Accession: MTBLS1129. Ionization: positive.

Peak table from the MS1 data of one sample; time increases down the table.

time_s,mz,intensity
161,215.125,1.4e4
161,450.503,4.3e3
161,605.308,4.2e3
161,814.913,3.3e3
161,417.453,3.3e3
162,328.157,1.1e4
162,450.249,4.5e3
162,219.108,3.8e3
162,639.340,3.5e3
162,330.205,4.5e3
162,407.187,3.6e3
162,948.460,2.2e4
162,759.374,2.0e4
162,147.091,1.3e4
162,787.368,8.5e3
162,766.562,7.4e3
162,957.947,5.3e3
162,787.121,4.7e3
162,393.756,4.5e3
162,957.697,3.9e3
162,541.285,3.8e3
163,948.211,1.7e4
163,758.572,1.2e4
163,948.964,1.2e4
163,239.969,9.5e3
163,759.575,9.3e3
163,947.960,6.2e3
163,766.761,5.6e3
163,766.364,4.7e3
163,766.960,4.1e3
163,630.099,3.8e3
163,583.699,7.8e3
163,486.583,7.1e3
163,583.899,6.4e3
163,749.374,5.5e3
163,583.499,5.0e3
163,584.102,3.8e3
163,749.122,3.3e3
164,486.418,4.5e3
164,729.369,3.9e3
164,504.581,5.2e3
164,492.598,5.2e3
164,491.932,1.5e4
164,737.390,7.2e3
164,282.907,3.9e3
164,506.270,3.8e3
165,478.489,1.2e4
165,478.238,1.1e4
165,637.313,6.2e3
165,400.915,3.5e3
165,415.253,1.9e4
165,538.782,1.6e4
165,538.531,1.5e4
165,453.207,6.2e3
165,431.230,5.6e3
165,431.027,4.3e3
165,717.705,3.6e3
166,300.198,1.1e4
166,400.587,4.6e3
166,343.539,7.6e3
166,263.138,6.1e3
166,360.237,4.7e3
166,526.065,4.0e3
166,514.802,3.4e3
166,343.130,2.1e4
166,688.772,5.9e3
166,525.867,5.9e3
166,657.083,3.4e3
166,669.796,3.3e3
167,650.623,3.5e3
167,397.228,7.5e3
167,544.626,3.6e3
167,248.223,1.2e4
167,442.926,7.0e3
167,663.891,3.7e3
167,441.787,5.0e3
167,882.569,4.1e3
168,555.363,3.7e3
168,236.073,3.2e3
168,462.255,5.9e3
168,447.597,3.1e3
169,257.975,9.4e3
169,167.549,3.4e3
169,578.302,5.0e3
169,274.965,4.1e3
169,526.788,3.8e3
170,257.979,9.0e3
170,459.275,9.0e3
170,497.234,4.5e3
171,282.903,3.9e3
171,274.968,3.7e3
172,578.253,4.3e3
172,433.943,3.9e3
172,434.193,3.7e3
172,538.529,3.1e3
172,594.615,8.6e3
172,469.503,4.9e3
172,847.897,3.6e3
172,469.750,5.3e3
172,256.954,3.2e3
173,393.201,1.2e4
173,393.452,1.2e4
173,539.777,7.3e3
173,523.931,7.2e3
173,416.228,3.9e3
173,625.663,3.3e3
173,525.530,3.2e3
173,516.314,8.6e3
173,360.187,7.5e3
173,531.793,3.7e3
173,236.073,3.2e3
173,274.965,3.8e3
174,637.865,4.0e3
174,681.382,6.0e3
174,282.907,3.9e3
174,445.008,3.5e3
174,271.916,3.2e3
174,525.287,2.3e4
174,503.306,4.4e3
174,445.258,3.5e3
174,462.744,3.3e3
175,334.222,7.2e3
175,176.554,4.0e3
176,572.815,5.0e3
176,564.319,1.9e4
176,257.979,9.1e3
176,389.197,3.5e3
176,236.073,3.1e3
177,400.240,2.0e4
177,610.844,1.2e4
177,514.802,8.3e3
177,441.271,4.6e3
177,412.881,4.5e3
177,599.846,2.3e4
177,571.329,6.2e3
177,621.836,4.9e3
177,618.825,4.0e3
178,272.936,9.9e3
178,272.933,9.7e3
178,282.907,4.1e3
178,255.945,2.3e4
178,569.312,1.1e4
179,257.979,9.4e3
179,279.092,7.5e3
179,236.999,3.5e3
179,459.230,6.4e3
179,459.479,6.2e3
179,612.324,5.6e3
179,611.973,3.8e3
180,437.254,3.3e3
180,239.966,1.1e4
180,183.186,8.4e3
180,129.979,3.2e3
180,265.723,4.1e3
181,316.055,2.0e4
181,198.941,1.7e4
181,318.877,1.2e4
181,280.099,9.0e3
181,231.910,7.8e3
181,151.035,7.0e3
181,101.950,6.1e3
181,88.021,5.5e3
181,100.111,4.5e3
181,216.950,4.4e3
181,318.226,4.5e3
181,783.357,3.7e3
182,783.853,8.0e3
182,608.385,1.4e4
182,613.340,5.5e3
182,535.555,3.1e3
182,272.936,9.2e3
184,282.903,4.1e3
185,689.111,4.0e3
185,588.875,3.1e3
185,556.987,7.5e3
185,652.411,7.5e3
186,843.627,4.2e3
186,282.907,4.0e3
186,675.103,3.7e3
186,674.901,4.6e3
186,443.005,4.4e3
186,272.933,9.5e3
186,442.757,5.1e3
187,243.206,2.6e4
187,726.340,1.3e4
187,497.212,3.7e3
187,451.219,3.2e3
188,422.550,4.2e3
188,633.321,3.4e3
188,614.348,3.3e3
188,470.758,3.3e3
188,935.988,5.5e3
188,936.274,4.3e3
188,935.847,3.7e3
188,936.419,3.5e3
188,655.891,3.5e3
188,936.133,4.9e3
188,696.436,3.5e3
189,273.166,1.8e4
189,717.755,7.2e3
189,789.332,5.8e3
189,658.031,5.1e3
189,789.429,4.8e3
189,876.809,4.3e3
189,876.919,3.5e3
189,229.139,1.2e4
189,717.573,9.4e3
189,657.862,7.0e3
189,282.907,3.9e3
189,714.357,3.3e3
189,217.107,6.9e3
189,607.332,4.4e3
190,239.088,2.5e4
190,260.185,6.7e3
190,173.080,3.2e3
190,358.714,3.5e3
190,204.106,4.6e3
191,231.910,5.6e3
191,236.999,3.9e3
191,257.979,8.4e3
191,231.907,5.9e3
192,229.139,1.1e4
192,90.526,4.4e3
192,188.069,3.2e3
193,271.117,4.9e3
193,430.242,2.1e4
193,503.787,4.3e3
193,503.537,4.3e3
193,671.374,3.5e3
194,257.979,8.3e3
194,118.122,6.4e3
195,215.049,5.6e3
195,957.283,3.5e3
196,339.046,9.5e3
196,450.040,5.7e3
196,199.188,4.1e3
196,956.999,3.7e3
196,957.430,3.2e3
196,622.348,1.7e4
196,633.338,6.1e3
196,641.321,5.4e3
196,427.883,4.8e3
196,957.139,3.8e3
196,259.203,1.2e4
196,272.933,9.5e3
196,406.049,4.7e3
197,553.533,1.1e4
197,737.702,6.1e3
197,156.041,5.0e3
197,282.903,3.8e3
197,553.781,1.2e4
198,203.063,8.5e3
198,215.092,4.2e3
198,256.171,3.2e3
198,299.110,2.7e4
198,315.077,4.1e3
199,231.907,6.3e3
199,666.855,4.7e3
199,767.165,4.4e3
199,285.131,2.0e4
199,830.674,1.6e4
199,830.508,1.6e4
199,830.843,9.0e3
199,831.007,3.9e3
199,369.147,3.3e3
200,766.699,2.1e4
200,712.010,1.8e4
200,766.857,1.6e4
200,906.013,1.3e4
200,664.746,1.1e4
200,849.862,8.8e3
200,247.086,8.1e3
200,779.609,7.6e3
200,846.570,7.5e3
200,772.877,6.0e3
200,714.896,4.7e3
200,779.793,4.5e3
200,870.012,4.3e3
200,857.769,4.2e3
200,869.817,4.1e3
200,803.062,3.4e3
200,725.357,3.3e3
200,906.462,3.2e3
200,846.368,2.1e4
200,766.778,1.7e4
200,712.153,1.6e4
200,766.933,1.4e4
200,664.609,1.2e4
200,712.295,1.1e4
200,996.506,8.7e3
200,714.730,7.1e3
200,767.084,6.4e3
200,906.280,6.3e3
200,857.466,6.2e3
200,944.285,5.5e3
200,944.066,5.4e3
200,848.264,5.2e3
200,848.369,4.8e3
200,846.672,4.6e3
200,713.726,4.2e3
200,724.844,3.8e3
200,869.608,3.8e3
200,942.293,3.2e3
200,939.736,2.3e4
200,940.184,2.1e4
200,846.467,1.4e4
200,705.647,1.2e4
200,767.014,9.6e3
200,940.408,8.3e3
200,849.965,6.9e3
200,664.876,6.7e3
200,779.702,6.7e3
200,944.179,5.5e3
200,771.237,5.2e3
200,857.571,5.2e3
200,848.165,4.9e3
200,604.550,4.3e3
200,713.835,3.8e3
200,944.623,3.6e3
200,707.139,3.3e3
201,939.516,6.6e3
201,952.522,4.8e3
201,604.691,4.1e3
201,715.343,3.5e3
201,942.179,3.5e3
201,940.295,1.5e4
201,858.410,6.2e3
201,724.987,5.9e3
201,944.402,5.0e3
201,858.610,4.9e3
201,858.209,4.4e3
201,638.153,4.2e3
201,952.741,3.7e3
201,659.827,3.3e3
201,715.513,5.3e3
201,708.386,5.0e3
201,952.631,4.6e3
201,715.351,3.7e3
201,274.968,3.2e3
201,942.627,3.2e3
201,240.150,1.4e4
202,628.601,3.1e3
202,942.395,1.4e4
202,594.546,1.0e4
202,594.296,8.0e3
202,759.563,6.8e3
202,712.224,6.3e3
202,641.246,5.0e3
202,792.061,4.5e3
202,839.458,3.7e3
203,887.835,8.7e3
203,887.946,9.7e3
203,888.059,6.1e3
204,998.876,1.7e4
204,830.351,6.8e3
204,952.038,4.5e3
204,872.908,3.6e3
204,922.729,3.4e3
204,755.054,6.1e3
204,922.844,3.4e3
204,755.229,3.2e3
205,922.615,4.6e3
205,905.919,3.3e3
205,236.999,3.5e3
206,203.063,8.5e3
206,805.382,7.8e3
206,805.587,7.1e3
206,805.180,6.9e3
206,185.022,6.5e3
207,805.192,6.1e3
207,705.141,4.9e3
207,804.986,3.7e3
207,721.289,3.4e3
208,904.496,2.3e4
208,904.660,1.8e4
208,835.305,1.6e4
208,986.629,1.0e4
208,775.859,8.5e3
208,986.815,7.0e3
208,835.458,6.6e3
208,838.071,4.7e3
208,987.000,4.4e3
208,724.865,3.6e3
208,638.710,3.4e3
209,775.715,1.9e4
209,724.070,1.5e4
209,678.626,1.5e4
209,678.750,1.2e4
209,724.203,7.2e3
209,678.876,6.7e3
209,229.143,5.7e3
209,703.573,3.7e3
209,907.901,3.4e3
209,638.829,3.3e3
209,904.828,9.3e3
209,304.247,8.9e3
209,229.139,6.1e3
209,778.210,4.6e3
209,904.998,4.2e3
209,705.223,3.7e3
